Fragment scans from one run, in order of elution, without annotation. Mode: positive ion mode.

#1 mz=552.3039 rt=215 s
151.0866[3.3]
165.1024[3.2]
166.0865[100.0]
167.0898[4.7]
169.0974[3.7]
187.1079[4.4]
201.1234[5.6]
269.1134[18.9]
283.1291[31.0]
469.2299[9.9]

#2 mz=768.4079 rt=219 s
450.1815[3.2]
454.1508[2.0]
550.2816[8.5]
632.2871[7.4]
650.2976[4.6]
732.3867[2.2]
733.3719[2.3]
750.3979[47.1]
751.4003[12.2]
768.4085[100.0]

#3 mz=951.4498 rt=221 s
183.1494[50.8]
211.1443[36.4]
340.1870[63.8]
342.1850[74.6]
455.2140[100.0]
471.2277[32.2]
554.2825[52.8]
586.2547[95.3]
657.3278[49.9]
685.3229[37.6]

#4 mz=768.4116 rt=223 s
201.1236[3.2]
450.1816[2.4]
550.2813[9.1]
568.2902[3.2]
632.2871[4.9]
650.2973[4.3]
733.3710[2.2]
750.3973[33.6]
751.3995[7.3]
768.4086[100.0]

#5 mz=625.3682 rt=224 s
328.1976[32.0]
356.1933[42.3]
382.2090[37.7]
399.2358[42.7]
427.2302[100.0]
455.2620[59.0]
481.2767[41.7]
498.3037[46.2]
508.2879[55.5]
526.2991[63.0]

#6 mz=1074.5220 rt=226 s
243.1341[63.9]
245.0770[36.6]
259.0926[39.6]
330.1296[36.2]
360.1042[35.6]
374.1198[74.8]
489.1468[100.0]
588.2149[49.0]
602.2309[65.5]
701.2996[40.5]

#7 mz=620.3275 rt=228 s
405.2113[7.9]
505.2275[77.1]
506.2304[10.7]
588.3010[10.9]
589.3038[2.1]
620.3274[100.0]

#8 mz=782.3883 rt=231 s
379.1435[2.8]
397.1535[6.8]
414.1566[3.8]
423.1575[5.2]
440.1606[8.3]
540.2610[16.7]
594.2726[3.1]
622.2667[15.6]
764.3776[13.0]
782.3880[100.0]

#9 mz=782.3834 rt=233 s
397.1542[17.0]
440.1598[16.1]
464.1969[13.0]
540.2607[21.5]
564.2974[19.6]
622.2671[27.8]
646.3032[15.2]
764.4183[93.6]
765.4189[26.0]
782.3821[100.0]

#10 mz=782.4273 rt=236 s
464.1971[3.3]
564.2973[9.2]
565.3007[1.9]
646.3030[8.0]
664.3141[4.4]
746.4025[1.8]
747.3885[2.8]
764.4139[46.3]
765.4162[11.8]
782.4256[100.0]

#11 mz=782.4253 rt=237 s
133.0860[1.8]
464.1969[3.5]
564.2972[8.8]
646.3031[6.4]
664.3135[4.0]
746.4056[1.7]
747.3882[2.5]
764.4139[47.0]
765.4156[10.6]
782.4254[100.0]

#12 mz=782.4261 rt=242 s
564.2983[4.9]
581.2955[2.9]
582.3068[5.0]
646.3015[2.7]
663.2991[3.0]
664.3113[5.1]
763.4016[3.0]
764.4135[13.4]
765.4146[4.3]
782.4238[100.0]

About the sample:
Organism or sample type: Streptomyces sp.
Acquired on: Q Exactive
Preparation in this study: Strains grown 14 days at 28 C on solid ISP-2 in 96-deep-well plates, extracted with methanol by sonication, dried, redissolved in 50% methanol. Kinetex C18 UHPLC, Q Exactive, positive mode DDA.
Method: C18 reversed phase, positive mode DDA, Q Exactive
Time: 14 days
Extract: methanol
Material: culture extract
Medium: ISP-2 agar
Study: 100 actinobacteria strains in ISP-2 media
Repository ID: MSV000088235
